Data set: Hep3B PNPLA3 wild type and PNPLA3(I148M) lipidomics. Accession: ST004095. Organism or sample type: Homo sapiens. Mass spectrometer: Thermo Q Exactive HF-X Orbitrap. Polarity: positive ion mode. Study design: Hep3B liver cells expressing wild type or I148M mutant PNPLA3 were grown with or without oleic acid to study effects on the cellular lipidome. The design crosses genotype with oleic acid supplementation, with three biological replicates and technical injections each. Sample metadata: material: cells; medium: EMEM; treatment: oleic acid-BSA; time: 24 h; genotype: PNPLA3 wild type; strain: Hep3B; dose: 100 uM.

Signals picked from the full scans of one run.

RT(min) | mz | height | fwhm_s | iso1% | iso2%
18.80 | 1447.957 | 2.2e6 | 11 | 95 | 59
18.80 | 909.749 | 1.3e6 | 8 | 74 | 37
18.80 | 883.732 | 1.1e6 | 11 | 54 | -
18.80 | 878.780 | 5.8e5 | 8 | - | -
18.80 | 903.820 | 5.4e5 | 56 | - | -
18.80 | 548.476 | 5.1e5 | 19 | - | -
18.81 | 897.695 | 6.1e6 | 11 | 63 | 22
18.81 | 913.668 | 2.2e6 | 11 | 64 | -
18.81 | 790.761 | 2.2e6 | 4 | 60 | 23
18.81 | 928.773 | 2.0e6 | 6 | 66 | 43
18.81 | 948.767 | 1.4e6 | 12 | 70 | -
18.81 | 959.744 | 1.3e6 | 4 | 74 | 40
18.81 | 1425.393 | 8.0e5 | 4 | 138 | -
18.81 | 981.802 | 5.7e5 | 4 | - | -
18.83 | 893.797 | 2.0e6 | 6 | - | -
18.83 | 854.724 | 1.9e6 | 17 | 66 | -
18.83 | 866.778 | 1.8e6 | 6 | 52 | 24
18.83 | 858.690 | 7.9e5 | 7 | 54 | -
18.83 | 840.763 | 5.3e5 | 10 | 44 | -
18.84 | 1475.990 | 8.8e5 | 15 | 77 | -
18.86 | 973.726 | 2.9e6 | 5 | 67 | 28
18.86 | 682.614 | 1.3e6 | 4 | - | -
18.86 | 989.699 | 1.1e6 | 5 | 65 | -
18.86 | 599.503 | 8.8e5 | 13 | 27 | -
18.86 | 963.683 | 5.8e5 | 4 | - | -
18.86 | 1024.797 | 5.6e5 | 5 | 65 | -
18.87 | 804.712 | 3.7e6 | 25 | 59 | -
18.87 | 995.785 | 3.5e6 | 6 | 53 | 26
18.87 | 880.736 | 2.1e6 | 10 | 65 | -
18.87 | 947.710 | 1.4e6 | 5 | 71 | -
18.88 | 1451.995 | 3.1e6 | 8 | 75 | 49
18.88 | 994.786 | 2.9e6 | 6 | - | -
18.88 | 923.710 | 2.9e6 | 9 | 67 | -
18.88 | 964.796 | 2.3e6 | 5 | 62 | -
18.88 | 1404.991 | 1.6e6 | 13 | 98 | 44
18.88 | 1473.973 | 1.5e6 | 12 | 96 | -
18.88 | 939.684 | 1.2e6 | 7 | 66 | 23
18.88 | 488.483 | 9.3e5 | 4 | - | -
18.88 | 938.782 | 8.6e5 | 4 | - | -
18.88 | 809.662 | 7.4e5 | 13 | - | -
18.90 | 994.843 | 2.0e6 | 6 | 74 | 36
18.90 | 999.795 | 5.6e5 | 7 | - | -
18.91 | 974.782 | 8.6e5 | 9 | 47 | -
18.93 | 968.825 | 2.5e6 | 11 | 67 | -
18.94 | 920.825 | 5.6e6 | 21 | 66 | 22
18.94 | 1431.006 | 3.7e6 | 11 | 90 | 43
18.94 | 925.780 | 2.2e6 | 18 | 57 | 22
18.94 | 947.841 | 1.5e6 | 25 | 61 | -
18.94 | 604.538 | 1.4e6 | 21 | - | -
18.94 | 1481.021 | 5.7e5 | 9 | - | -
18.94 | 1020.801 | 5.3e5 | 8 | - | -
18.96 | 821.663 | 5.4e6 | 6 | 59 | -
18.96 | 894.809 | 2.9e6 | 13 | 64 | 18
18.96 | 837.637 | 1.7e6 | 6 | 59 | -
18.96 | 956.770 | 1.0e6 | 11 | - | -
18.96 | 800.686 | 6.1e5 | 5 | - | -
18.96 | 1413.979 | 5.8e5 | 9 | - | -
18.96 | 940.881 | 5.1e5 | 7 | 66 | -
18.97 | 863.652 | 2.8e6 | 8 | 60 | 28
18.97 | 898.753 | 2.0e6 | 7 | 77 | -
18.97 | 896.711 | 8.8e5 | 5 | - | -
18.97 | 1414.982 | 8.7e5 | 10 | - | -
18.97 | 884.773 | 7.9e5 | 7 | 47 | -
18.99 | 726.691 | 6.7e5 | 14 | - | -
19.00 | 880.721 | 2.5e6 | 5 | - | -
19.00 | 367.336 | 1.8e6 | 5 | 27 | -
19.00 | 882.728 | 6.9e5 | 12 | - | -
19.02 | 759.673 | 1.6e6 | 21 | - | -
19.02 | 992.828 | 1.2e6 | 5 | 91 | -
19.02 | 1520.042 | 9.7e5 | 11 | - | -
19.02 | 1439.994 | 6.7e5 | 4 | - | -
19.03 | 822.717 | 4.2e6 | 7 | 58 | 20
19.03 | 787.622 | 3.9e6 | 8 | 59 | 34
19.03 | 1457.021 | 3.3e6 | 9 | 86 | 45
19.03 | 946.838 | 1.8e6 | 18 | - | -
19.03 | 297.242 | 9.0e5 | 8 | - | -
19.03 | 279.232 | 8.7e5 | 11 | - | -
19.03 | 709.623 | 7.9e5 | 4 | - | -
19.03 | 800.677 | 6.4e5 | 13 | - | -
19.03 | 687.569 | 6.2e5 | 7 | - | -
19.03 | 760.525 | 5.3e5 | 8 | - | -
19.05 | 369.351 | 3.9e6 | 8 | 29 | -
19.05 | 467.409 | 3.3e6 | 6 | 29 | -
19.05 | 949.725 | 1.9e6 | 8 | 64 | 25
19.05 | 682.614 | 1.8e6 | 5 | - | -
19.05 | 815.641 | 1.3e6 | 10 | 34 | -
19.05 | 1520.306 | 9.2e5 | 4 | 94 | -
19.05 | 982.786 | 8.8e5 | 8 | 67 | -
19.05 | 1367.977 | 8.3e5 | 10 | - | -
19.05 | 878.816 | 6.8e5 | 7 | - | -
19.06 | 880.737 | 5.3e6 | 6 | 56 | -
19.06 | 495.441 | 4.4e6 | 8 | 31 | -
19.06 | 1392.991 | 4.3e6 | 12 | 92 | -
19.06 | 854.723 | 2.4e6 | 5 | 48 | -
19.06 | 1021.797 | 1.9e6 | 5 | 69 | -
19.06 | 1541.365 | 1.8e6 | 5 | 110 | 74
19.06 | 550.491 | 1.8e6 | 16 | - | -
19.06 | 808.740 | 1.6e6 | 8 | - | -
19.06 | 1515.349 | 1.3e6 | 4 | 85 | 47
19.06 | 438.379 | 1.1e6 | 230 | - | -
19.06 | 282.279 | 1.0e6 | 114 | - | -
19.06 | 965.699 | 9.7e5 | 7 | - | -
19.06 | 1519.036 | 8.6e5 | 31 | - | -
19.06 | 527.435 | 7.5e5 | 14 | - | -
19.06 | 1396.002 | 6.2e5 | 9 | - | -
19.06 | 1366.974 | 6.0e5 | 10 | - | -
19.06 | 451.414 | 5.1e5 | 4 | - | -
19.08 | 493.425 | 6.7e6 | 6 | 30 | -
19.08 | 848.733 | 5.5e6 | 11 | 63 | 20
19.08 | 750.697 | 2.4e6 | 5 | 56 | -
19.08 | 1567.381 | 1.8e6 | 8 | 90 | 67
19.08 | 999.741 | 1.8e6 | 5 | 81 | -
19.08 | 520.509 | 1.6e6 | 4 | - | -
19.08 | 1546.320 | 1.2e6 | 7 | 113 | 64
19.08 | 835.757 | 1.1e6 | 11 | - | -
19.08 | 383.331 | 1.1e6 | 6 | - | -
19.08 | 1501.409 | 1.0e6 | 4 | - | -
19.08 | 1015.716 | 7.7e5 | 4 | - | -
19.08 | 339.289 | 7.3e5 | 9 | - | -
19.08 | 760.673 | 6.9e5 | 5 | - | -
19.08 | 1499.410 | 6.0e5 | 4 | - | -
19.08 | 667.662 | 5.6e5 | 19 | - | -
19.08 | 1000.798 | 5.4e5 | 9 | 98 | -
19.08 | 524.475 | 5.1e5 | 5 | - | -
19.09 | 892.796 | 6.3e6 | 9 | 51 | -
19.09 | 813.637 | 5.1e6 | 12 | 59 | -
19.09 | 778.764 | 9.7e5 | 4 | - | -
19.09 | 1572.338 | 9.7e5 | 6 | 108 | 69
19.09 | 1375.962 | 7.4e5 | 11 | 94 | -
19.09 | 1267.138 | 5.8e5 | 10 | - | -
19.09 | 939.737 | 5.4e5 | 4 | - | -
19.09 | 965.914 | 5.4e5 | 10 | - | -
19.11 | 547.472 | 6.4e6 | 12 | 34 | -
19.11 | 1401.979 | 3.0e6 | 12 | 89 | 37
19.11 | 1394.998 | 1.9e6 | 13 | - | -
19.11 | 944.822 | 1.5e6 | 19 | - | -
19.11 | 786.225 | 7.5e5 | 10 | - | -
19.11 | 799.272 | 7.4e5 | 6 | - | -
19.11 | 1599.355 | 7.0e5 | 11 | - | -
19.11 | 911.709 | 5.3e5 | 10 | - | -
19.12 | 1423.958 | 1.3e6 | 11 | 84 | -
19.12 | 1483.036 | 8.5e5 | 11 | 74 | -
19.12 | 1038.854 | 7.9e5 | 4 | - | -
19.12 | 760.690 | 6.9e5 | 4 | - | -
19.12 | 904.832 | 6.5e5 | 15 | - | -
19.12 | 256.263 | 5.6e5 | 62 | - | -
19.13 | 830.724 | 5.8e6 | 13 | 60 | -
19.13 | 874.749 | 3.9e6 | 13 | 66 | -
19.13 | 839.652 | 3.9e6 | 13 | 56 | 26
19.13 | 892.739 | 3.7e6 | 6 | 51 | -
19.13 | 1593.397 | 9.4e5 | 13 | 110 | 91
19.13 | 1521.048 | 7.0e5 | 22 | 78 | -
19.13 | 1046.817 | 5.5e5 | 4 | - | -
19.15 | 873.693 | 7.5e6 | 7 | 74 | -
19.15 | 519.441 | 2.5e6 | 12 | 34 | -
19.15 | 1449.971 | 2.3e6 | 11 | 104 | -
19.15 | 860.772 | 1.5e6 | 11 | - | -
19.15 | 615.487 | 7.3e5 | 22 | - | -
19.15 | 1675.386 | 7.3e5 | 4 | - | -
19.15 | 965.799 | 5.3e5 | 4 | - | -
19.16 | 1427.994 | 6.4e6 | 10 | 81 | 34
19.16 | 623.503 | 1.2e6 | 5 | - | -
19.16 | 1695.443 | 9.5e5 | 6 | 100 | 64
19.16 | 1645.423 | 7.6e5 | 13 | - | -
19.16 | 910.784 | 7.4e5 | 7 | - | -
19.16 | 863.651 | 7.0e5 | 6 | - | -
19.16 | 1598.352 | 6.4e5 | 11 | - | -
19.16 | 716.552 | 5.6e5 | 110 | - | -
19.16 | 1624.366 | 5.5e5 | 7 | - | -
19.18 | 1495.037 | 5.4e6 | 19 | 93 | -
19.18 | 932.770 | 3.0e6 | 12 | 70 | -
19.18 | 889.667 | 2.7e6 | 7 | 76 | 30
19.18 | 848.683 | 1.3e6 | 7 | - | -
19.18 | 1669.429 | 1.1e6 | 8 | 116 | -
19.18 | 574.491 | 1.0e6 | 12 | - | -
19.18 | 1643.413 | 6.2e5 | 5 | - | -
19.19 | 915.684 | 3.5e6 | 7 | 55 | 26
19.19 | 950.779 | 2.9e6 | 6 | 69 | 24
19.19 | 1619.411 | 1.1e6 | 9 | 93 | 85
19.19 | 400.321 | 6.6e5 | 15 | - | -
19.21 | 825.685 | 2.3e6 | 11 | 23 | -
19.21 | 876.756 | 1.1e6 | 12 | - | -
19.21 | 861.774 | 1.0e6 | 12 | - | -
19.21 | 811.919 | 6.8e5 | 13 | - | -
19.21 | 891.783 | 6.0e5 | 4 | - | -
19.21 | 595.471 | 5.8e5 | 4 | - | -
19.21 | 825.613 | 5.4e5 | 13 | - | -
19.21 | 703.540 | 5.1e5 | 25 | - | -
19.22 | 411.362 | 1.1e6 | 4 | - | -
19.22 | 930.849 | 6.7e5 | 6 | - | -
19.22 | 1625.369 | 6.3e5 | 9 | - | -
19.22 | 211.133 | 5.8e5 | 178 | - | -
19.24 | 1475.987 | 2.0e6 | 10 | 109 | 66
19.24 | 573.487 | 1.9e6 | 16 | - | -
19.24 | 754.692 | 1.8e6 | 5 | 50 | -
19.24 | 725.687 | 1.3e6 | 12 | - | -
19.24 | 214.455 | 9.9e5 | 10 | - | -
19.24 | 1407.007 | 8.3e5 | 20 | - | -
19.24 | 313.143 | 5.5e5 | 92 | - | -
19.25 | 885.673 | 5.0e6 | 5 | 62 | 18
19.25 | 1454.010 | 4.8e6 | 10 | 101 | 38
19.25 | 936.742 | 3.1e6 | 5 | 67 | -
19.25 | 781.613 | 1.6e6 | 4 | - | -
19.25 | 724.681 | 1.4e6 | 5 | - | -
19.25 | 467.315 | 1.2e6 | 4 | - | -
19.25 | 1682.408 | 1.2e6 | 4 | 56 | -
19.25 | 535.377 | 1.1e6 | 5 | - | -
19.25 | 713.550 | 1.1e6 | 5 | - | -
19.25 | 399.252 | 8.5e5 | 5 | - | -
19.25 | 986.884 | 7.7e5 | 73 | - | -
19.25 | 967.823 | 7.2e5 | 6 | - | -
19.25 | 394.352 | 6.9e5 | 9 | - | -
19.25 | 1681.404 | 6.5e5 | 4 | - | -
19.27 | 901.647 | 1.6e6 | 5 | 57 | -
19.27 | 671.503 | 1.2e6 | 5 | - | -
19.27 | 603.440 | 9.2e5 | 5 | - | -
19.27 | 1708.426 | 7.8e5 | 4 | - | -
19.27 | 441.299 | 7.6e5 | 5 | - | -
19.27 | 645.490 | 7.5e5 | 5 | - | -
19.27 | 218.211 | 6.9e5 | 34 | - | -
19.27 | 625.519 | 6.8e5 | 5 | - | -
19.27 | 659.511 | 6.6e5 | 19 | - | -
19.27 | 739.571 | 5.8e5 | 12 | - | -
19.27 | 256.263 | 5.5e5 | 6 | - | -
19.28 | 975.741 | 6.0e6 | 5 | 72 | 29
19.28 | 601.519 | 3.0e6 | 15 | 44 | -
19.28 | 945.824 | 2.8e6 | 6 | - | -
19.28 | 991.715 | 2.5e6 | 5 | 72 | 33
19.28 | 1026.812 | 1.5e6 | 5 | 76 | -
19.28 | 1250.136 | 1.4e6 | 5 | 85 | -
19.28 | 939.741 | 1.1e6 | 5 | - | -
19.28 | 1267.156 | 8.2e5 | 6 | 105 | -
19.28 | 967.708 | 5.7e5 | 5 | - | -
19.30 | 949.727 | 3.0e6 | 5 | 59 | -
19.30 | 959.788 | 1.4e6 | 11 | 39 | -
19.30 | 965.700 | 1.2e6 | 4 | - | -
19.30 | 1408.008 | 8.7e5 | 7 | - | -
19.30 | 861.695 | 8.1e5 | 10 | - | -
19.30 | 619.530 | 7.6e5 | 5 | - | -
19.30 | 787.605 | 6.5e5 | 11 | - | -
19.30 | 985.801 | 6.0e5 | 4 | - | -
19.30 | 1005.855 | 5.9e5 | 4 | - | -
19.31 | 1433.022 | 3.0e6 | 13 | 83 | 43
19.31 | 1023.815 | 2.7e6 | 5 | - | -
19.31 | 1001.755 | 1.7e6 | 5 | 94 | -
19.31 | 886.747 | 1.4e6 | 10 | 71 | -
19.31 | 860.732 | 1.0e6 | 5 | - | -
19.31 | 1017.730 | 9.9e5 | 5 | - | -
19.33 | 865.666 | 3.0e6 | 6 | 54 | 24
19.33 | 900.765 | 3.0e6 | 10 | 61 | -
19.33 | 600.507 | 6.2e5 | 5 | - | -
19.34 | 545.456 | 1.5e6 | 12 | - | -
19.34 | 862.749 | 1.2e6 | 18 | - | -
19.34 | 886.788 | 1.0e6 | 6 | 64 | -
19.34 | 866.779 | 9.1e5 | 6 | - | -
19.34 | 1222.106 | 6.2e5 | 4 | - | -
19.34 | 420.332 | 5.6e5 | 5 | - | -
19.36 | 915.684 | 6.2e6 | 6 | 62 | -
19.36 | 1497.052 | 3.5e6 | 19 | 84 | -
19.36 | 811.678 | 3.0e6 | 13 | 61 | 42
19.36 | 836.735 | 9.7e5 | 7 | - | -
19.36 | 887.710 | 9.7e5 | 4 | - | -
19.36 | 223.935 | 5.5e5 | 5 | - | -
19.37 | 950.781 | 5.3e6 | 8 | 61 | -
19.37 | 937.779 | 5.3e6 | 5 | 65 | 22
19.37 | 785.663 | 1.9e6 | 7 | 63 | 39
19.37 | 546.459 | 1.1e6 | 7 | - | -
19.37 | 595.472 | 1.1e6 | 4 | - | -
19.37 | 1684.448 | 8.9e5 | 4 | - | -
19.37 | 807.770 | 8.1e5 | 6 | - | -
19.37 | 807.682 | 7.2e5 | 4 | - | -
19.37 | 546.285 | 6.6e5 | 74 | - | -
19.37 | 645.629 | 6.3e5 | 13 | - | -
19.37 | 223.690 | 5.8e5 | 5 | - | -
19.37 | 223.685 | 5.6e5 | 6 | - | -
19.37 | 442.337 | 5.1e5 | 8 | - | -
19.39 | 754.692 | 5.6e6 | 5 | 56 | 13
19.39 | 911.768 | 4.2e6 | 6 | 56 | 25
19.39 | 873.694 | 3.2e6 | 5 | 64 | -
19.39 | 889.668 | 1.8e6 | 4 | - | -
19.39 | 1772.477 | 1.7e6 | 7 | 111 | 101
19.39 | 1747.475 | 1.7e6 | 7 | 117 | 93
19.39 | 523.472 | 1.7e6 | 8 | 39 | -
19.39 | 1721.459 | 1.6e6 | 7 | 130 | -
19.39 | 535.472 | 1.4e6 | 11 | 47 | -
19.39 | 507.441 | 1.3e6 | 6 | - | -
19.39 | 563.503 | 6.1e5 | 12 | - | -
19.40 | 1459.036 | 3.8e6 | 12 | 76 | 46
19.40 | 649.519 | 2.4e6 | 7 | 54 | -
19.40 | 1797.492 | 2.3e6 | 5 | 145 | 96
19.40 | 912.650 | 1.7e6 | 6 | - | -
19.40 | 561.487 | 1.4e6 | 9 | 44 | -
19.40 | 930.015 | 1.1e6 | 8 | - | -
19.40 | 1802.452 | 1.1e6 | 5 | 86 | -
19.40 | 878.730 | 9.2e5 | 8 | - | -
19.40 | 1753.438 | 7.7e5 | 12 | - | -
19.40 | 230.445 | 7.3e5 | 5 | - | -
19.40 | 1697.452 | 7.2e5 | 11 | - | -
19.40 | 1032.895 | 7.2e5 | 5 | - | -
19.40 | 701.582 | 7.0e5 | 15 | - | -
19.40 | 916.793 | 5.5e5 | 7 | - | -
19.42 | 1823.506 | 3.1e6 | 5 | 132 | 91
19.42 | 962.816 | 3.1e6 | 6 | 69 | -
19.42 | 928.995 | 2.9e6 | 5 | - | -
19.42 | 921.881 | 2.7e6 | 5 | - | -
19.42 | 921.665 | 2.6e6 | 5 | - | -
19.42 | 621.488 | 2.4e6 | 7 | 49 | -
19.42 | 921.860 | 2.1e6 | 5 | - | -
19.42 | 913.643 | 1.9e6 | 4 | - | -
19.42 | 904.747 | 1.3e6 | 5 | - | -
19.42 | 230.188 | 1.3e6 | 6 | - | -
19.42 | 1829.466 | 1.3e6 | 5 | 74 | -
19.42 | 832.692 | 1.0e6 | 10 | - | -
19.42 | 1710.462 | 9.4e5 | 5 | 87 | -
19.42 | 827.652 | 9.0e5 | 12 | - | -
19.42 | 1500.066 | 8.8e5 | 12 | - | -
19.42 | 230.195 | 8.5e5 | 6 | - | -
19.42 | 230.439 | 8.5e5 | 6 | - | -
19.42 | 902.630 | 8.5e5 | 5 | - | -
19.42 | 890.775 | 8.4e5 | 8 | - | -
19.42 | 512.301 | 8.2e5 | 28 | - | -
19.42 | 819.773 | 7.9e5 | 6 | - | -
19.42 | 519.441 | 6.8e5 | 5 | - | -
19.42 | 533.457 | 6.7e5 | 8 | - | -
19.42 | 1522.054 | 6.5e5 | 7 | - | -
19.42 | 743.678 | 6.3e5 | 20 | - | -
19.42 | 734.569 | 5.0e5 | 7 | - | -
19.43 | 863.750 | 9.9e5 | 20 | - | -
19.43 | 747.663 | 9.9e5 | 21 | - | -
19.43 | 290.269 | 9.3e5 | 19 | - | -
19.43 | 504.041 | 7.8e5 | 15 | - | -
19.43 | 623.503 | 7.6e5 | 10 | - | -
19.43 | 788.614 | 7.3e5 | 12 | - | -
19.43 | 1849.515 | 6.7e5 | 5 | - | -
19.45 | 679.634 | 8.6e5 | 16 | - | -
19.45 | 1779.450 | 8.1e5 | 11 | - | -
19.45 | 947.904 | 6.4e5 | 6 | - | -
19.46 | 796.739 | 5.3e6 | 5 | 46 | -
19.46 | 837.693 | 3.3e6 | 8 | 54 | -
19.46 | 958.785 | 2.0e6 | 5 | 73 | -
19.46 | 419.315 | 1.3e6 | 114 | - | -
19.46 | 853.668 | 1.1e6 | 7 | 59 | -
19.46 | 1736.479 | 9.8e5 | 7 | - | -
19.46 | 985.804 | 9.0e5 | 10 | - | -
19.46 | 960.858 | 7.9e5 | 5 | - | -
19.46 | 987.812 | 7.8e5 | 5 | - | -
19.46 | 726.691 | 7.4e5 | 23 | - | -
19.46 | 490.498 | 7.1e5 | 5 | - | -
19.46 | 211.133 | 6.2e5 | 4 | - | -
19.46 | 218.211 | 5.8e5 | 5 | - | -
19.46 | 571.462 | 5.3e5 | 5 | - | -
19.48 | 967.715 | 4.5e6 | 6 | 58 | 33
19.48 | 1002.811 | 2.9e6 | 6 | 57 | -
19.48 | 369.351 | 2.9e6 | 7 | 36 | -
19.48 | 1565.412 | 2.3e6 | 6 | 126 | 65
19.48 | 682.615 | 1.5e6 | 5 | - | -
19.48 | 1548.387 | 1.2e6 | 4 | 89 | 52
19.48 | 887.709 | 1.1e6 | 4 | 45 | -
19.48 | 989.834 | 1.0e6 | 4 | - | -
19.48 | 913.725 | 1.0e6 | 16 | 56 | -
19.48 | 914.780 | 9.1e5 | 9 | - | -
19.48 | 1001.757 | 7.1e5 | 4 | - | -
19.48 | 1001.908 | 6.4e5 | 5 | - | -
19.48 | 1442.006 | 6.2e5 | 5 | - | -
19.49 | 888.763 | 2.6e6 | 9 | 63 | -
19.49 | 969.836 | 1.6e6 | 15 | - | -
19.49 | 516.514 | 1.4e6 | 4 | - | -
19.49 | 931.916 | 9.7e5 | 4 | - | -
19.49 | 271.151 | 6.9e5 | 4 | - | -
19.49 | 938.329 | 6.6e5 | 4 | - | -
19.51 | 1395.007 | 2.3e6 | 8 | 71 | -
19.51 | 863.710 | 1.9e6 | 5 | 51 | -
19.51 | 882.809 | 1.2e6 | 9 | 55 | -
19.51 | 1028.829 | 8.9e5 | 4 | - | -
19.51 | 1485.053 | 7.7e5 | 5 | - | -
19.51 | 408.368 | 6.4e5 | 34 | - | -
19.52 | 970.786 | 4.6e6 | 6 | 74 | -
19.52 | 977.756 | 2.9e6 | 5 | 70 | 22
19.52 | 968.916 | 2.6e6 | 4 | 71 | -
19.52 | 951.885 | 1.8e6 | 5 | 70 | -
19.52 | 1403.996 | 1.7e6 | 9 | 65 | 40
19.52 | 1451.990 | 1.7e6 | 8 | 106 | -
19.52 | 1001.824 | 1.3e6 | 8 | - | -
19.52 | 993.730 | 1.3e6 | 4 | 76 | -
19.52 | 383.331 | 1.2e6 | 4 | - | -
19.52 | 984.803 | 9.9e5 | 6 | - | -
19.52 | 1425.974 | 8.2e5 | 8 | - | -
19.52 | 996.856 | 6.7e5 | 4 | - | -
19.52 | 787.605 | 6.3e5 | 11 | - | -
19.52 | 879.685 | 6.1e5 | 5 | - | -
19.54 | 1430.011 | 5.1e6 | 9 | 80 | 40
19.54 | 918.812 | 1.7e6 | 6 | - | -
19.54 | 864.764 | 1.7e6 | 4 | - | -
19.54 | 970.840 | 1.5e6 | 16 | - | -
19.54 | 338.342 | 1.0e6 | 8 | - | -
19.54 | 955.759 | 8.5e5 | 4 | - | -
19.55 | 951.804 | 6.2e6 | 5 | - | -
19.55 | 718.646 | 2.5e6 | 125 | 63 | -
19.55 | 1267.158 | 1.2e6 | 4 | 74 | -
19.55 | 920.819 | 1.1e6 | 7 | - | -
